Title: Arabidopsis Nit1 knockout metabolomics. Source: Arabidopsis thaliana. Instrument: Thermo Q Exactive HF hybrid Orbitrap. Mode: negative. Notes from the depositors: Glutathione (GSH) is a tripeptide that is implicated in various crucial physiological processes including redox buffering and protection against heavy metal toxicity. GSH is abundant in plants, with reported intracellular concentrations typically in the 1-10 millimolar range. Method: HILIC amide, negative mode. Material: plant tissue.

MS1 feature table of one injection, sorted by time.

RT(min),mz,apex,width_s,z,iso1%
8.27,236.0888,3.0e5,2,-,-
8.27,248.9220,2.7e5,5,-,-
8.27,242.0517,2.6e5,2,-,-
8.27,290.0884,2.6e6,3,1,13
8.27,74.0235,1.9e6,2,-,-
8.27,233.0237,6.0e5,2,-,-
8.28,91.0024,2.0e6,6,-,-
8.28,220.0646,4.9e5,3,-,-
8.29,515.2097,6.4e5,3,-,-
8.29,245.1143,2.7e5,2,-,-
8.31,562.1817,4.5e5,3,-,-
8.31,229.9371,3.6e5,8,-,-
8.31,607.1749,2.7e5,2,-,-
8.31,551.1836,3.8e6,3,1,27
8.31,477.1476,3.8e6,2,1,21
8.31,377.0859,3.7e6,4,1,16
8.31,96.7783,2.2e6,2,-,-
8.31,521.1727,2.0e6,2,1,24
8.31,491.1623,2.0e6,2,1,28
8.31,187.9412,1.7e6,11,-,-
8.31,533.1365,1.5e6,5,1,21
8.31,96.7804,1.2e6,2,-,-
8.31,89.0231,9.7e5,5,-,-
8.31,101.0236,9.6e5,3,-,-
8.31,61.9862,8.2e5,3,-,-
8.31,549.1682,7.9e5,3,1,22
8.31,85.2770,7.7e5,2,-,-
8.31,281.0880,7.2e5,2,-,-
8.31,729.2323,6.6e5,2,1,31
8.31,455.1023,6.5e5,6,1,18
8.31,447.1355,6.1e5,2,-,-
8.31,232.9311,5.7e5,10,-,-
8.31,623.2045,4.9e5,2,-,-
8.31,505.1779,4.1e5,2,-,-
8.31,460.1673,3.6e5,3,-,-
8.31,663.1999,3.4e5,5,1,24
8.31,515.1619,3.1e5,3,-,-
8.32,101.0258,9.5e5,3,-,-
8.32,133.0202,7.5e5,3,-,-
8.32,132.9864,6.5e5,3,-,-
8.32,431.1042,5.0e5,3,-,-
8.32,321.0831,5.0e5,8,-,-
8.32,75.9144,4.3e5,2,-,-
8.32,85.2786,4.2e5,2,-,-
8.32,97.0292,3.4e5,2,-,-
8.34,160.0606,1.7e6,2,1,6
8.34,502.1783,9.3e5,2,-,-
8.34,453.1020,8.8e5,6,-,-
8.34,311.0986,5.5e5,3,-,-
8.35,588.1558,7.1e5,2,1,32
8.36,345.0829,2.9e6,2,1,17
8.36,101.0235,8.7e5,2,-,-
8.36,731.1903,8.0e5,2,1,38
8.36,389.0730,7.2e5,2,1,12
8.36,632.2058,5.1e5,5,1,33
8.36,192.0694,4.7e5,3,-,-
8.36,385.0991,4.5e5,3,-,-
8.36,133.0072,4.4e5,7,-,-
8.36,753.1718,2.6e5,2,-,-
8.37,226.0389,8.4e5,2,1,9
8.38,174.0400,7.2e5,3,-,-
8.39,313.1144,3.3e6,3,1,12
8.39,359.1199,2.5e6,3,1,12
8.39,538.1784,5.6e5,2,1,27
8.39,447.1361,5.0e5,3,1,15
8.39,479.1623,4.7e5,4,1,17
8.39,349.0910,2.8e5,3,-,-
8.40,61.9870,3.6e6,3,-,-
8.40,91.0024,1.9e6,4,-,-
8.40,146.9650,6.3e5,3,-,-
8.40,112.9845,5.5e5,5,-,-
8.40,531.2049,4.9e5,3,1,21
8.40,503.2100,3.2e5,2,1,19
8.41,274.0660,3.7e5,3,-,-
8.41,171.0767,3.1e5,3,-,-
8.41,252.0838,4.0e5,3,-,-
8.41,381.1040,2.9e5,4,1,21
8.42,91.0024,1.8e6,2,-,-
8.42,146.9649,1.0e6,2,-,-
8.42,164.0379,6.1e5,3,-,-
8.42,217.9915,5.2e5,3,-,-
8.42,292.0674,3.4e5,3,-,-
8.42,250.0181,2.7e5,3,-,-
8.44,300.0574,5.1e5,2,-,-
8.45,237.0615,3.9e6,2,-,-
8.45,587.1606,1.3e6,2,-,-
8.45,132.9859,1.0e6,2,-,-
8.45,319.0911,7.8e5,5,-,-
8.45,203.1032,7.2e5,3,-,-
8.45,419.1310,6.6e5,2,-,-
8.45,230.0392,5.9e5,2,-,-
8.45,192.0225,5.4e5,2,1,23
8.45,247.0936,5.0e5,4,-,-
8.45,111.0075,4.6e5,1,-,-
8.45,329.0872,3.3e5,4,-,-
8.45,374.0941,3.2e5,1,-,-
8.45,190.0715,3.0e5,4,-,-
8.45,204.0509,2.7e5,1,-,-
8.45,237.0438,2.0e6,4,-,-
8.45,61.2604,1.6e6,3,-,-
8.45,491.0941,1.5e6,2,-,-
8.45,133.0402,1.0e6,4,-,-
8.45,133.0071,1.0e6,7,-,-
8.45,502.1466,9.0e5,3,-,-
8.45,487.1786,8.6e5,4,-,-
8.45,72.9918,6.9e5,2,-,-
8.45,164.0708,6.2e5,2,-,-
8.45,78.9578,5.6e5,3,-,-
8.45,133.0210,4.8e5,3,-,-
8.45,459.1838,4.3e5,4,-,-
8.45,188.0558,4.3e5,2,-,-
8.45,229.0827,3.7e5,2,-,-
8.45,171.0053,3.6e5,2,-,-
8.45,457.1679,2.9e5,2,-,-
8.45,264.1090,2.7e5,3,-,-
8.46,144.5810,7.8e5,2,-,-
8.46,213.0488,4.7e5,5,-,-
8.47,242.0798,1.8e6,3,-,-
8.47,101.0708,1.4e6,3,-,-
8.47,145.5414,7.3e5,3,-,-
8.47,659.2686,4.4e5,3,-,-
8.47,109.0396,1.8e6,3,-,-
8.47,125.0346,9.4e5,3,-,-
8.47,61.2614,7.9e5,3,-,-
8.47,142.9498,6.9e5,3,-,-
8.47,147.2180,6.3e5,3,-,-
8.47,152.9948,4.0e5,3,-,-
8.48,89.0231,1.7e6,4,-,-
8.48,132.9847,1.1e6,3,-,-
8.48,116.0339,1.0e6,1,-,-
8.48,133.0191,9.4e5,5,-,-
8.48,208.0573,7.5e5,2,-,-
8.48,84.0442,6.5e5,3,-,-
8.48,149.0860,6.4e5,2,-,-
8.48,142.9509,5.6e5,2,-,-
8.48,116.0059,4.6e5,3,-,-
8.49,313.1133,1.8e6,4,-,-
8.49,98.0235,1.1e6,2,-,-
8.50,74.0234,1.6e6,3,-,-
8.50,84.2691,1.0e6,4,-,-
8.50,436.0863,9.4e5,2,-,-
8.50,132.9865,7.2e5,1,-,-
8.50,84.2707,4.7e5,3,-,-
8.50,404.1046,4.0e5,1,-,-
8.50,190.0351,3.5e6,4,-,-
8.50,91.0024,2.1e6,8,-,-
8.50,381.0789,1.6e6,2,-,-
8.51,232.9793,5.9e5,3,-,-
8.52,432.1503,7.0e5,3,-,-
8.53,366.0904,1.4e6,3,-,-
8.53,407.1170,3.4e5,2,-,-
8.53,129.0183,3.2e6,3,-,-
8.53,115.0137,2.7e6,2,-,-
8.53,275.0411,2.4e6,3,1,12
8.53,373.0840,2.3e6,3,-,-
8.53,135.0174,1.7e6,8,-,-
8.53,341.0952,1.6e6,2,-,-
8.53,87.0075,1.6e6,3,-,-
8.53,276.0363,1.6e6,2,-,-
8.53,133.0437,1.5e6,2,1,17
8.53,158.0198,1.4e6,2,-,-
8.53,101.0232,1.4e6,9,-,-
8.53,221.0300,1.4e6,4,1,6
8.53,421.0982,1.4e6,2,-,-
8.53,385.1216,1.3e6,2,-,-
8.53,176.0435,1.3e6,2,-,-
8.53,133.0073,1.2e6,7,-,-
8.53,235.0458,1.2e6,4,-,-
8.53,193.0348,1.2e6,5,-,-
8.53,202.0352,1.1e6,5,-,-
8.53,225.0038,8.8e5,3,-,-
8.53,132.9841,8.6e5,3,-,-
8.53,343.9950,8.5e5,2,-,-
8.53,319.0308,8.1e5,3,-,-
8.53,111.0076,7.9e5,5,-,-
8.53,291.0698,7.8e5,3,-,-
8.53,87.7752,7.7e5,2,-,-
8.53,353.0365,7.7e5,3,-,-
8.53,75.0074,7.6e5,3,-,-
8.53,117.0182,6.8e5,4,-,-
8.53,72.9918,6.7e5,6,-,-
8.53,367.0744,6.6e5,2,-,-
8.53,345.0456,6.3e5,2,-,-
8.53,233.0302,6.2e5,5,1,18
8.53,168.9900,5.6e5,3,-,-
8.53,364.0889,5.6e5,2,-,-
8.53,274.9729,5.3e5,2,-,-
8.53,145.0132,5.2e5,5,-,-
8.53,355.1110,5.2e5,2,-,-
8.53,241.0466,5.1e5,5,-,-
8.53,265.0392,5.1e5,4,-,-
8.53,85.0282,4.9e5,3,-,-
8.53,96.9684,4.8e5,8,-,-
8.53,413.0989,4.8e5,2,-,-
8.53,367.0522,4.5e5,3,-,-
8.53,389.0581,4.4e5,3,-,-
8.53,261.0254,4.1e5,2,-,-
8.53,265.0567,4.0e5,2,-,-
8.53,118.9974,4.0e5,4,-,-
8.53,419.0471,3.9e5,3,-,-
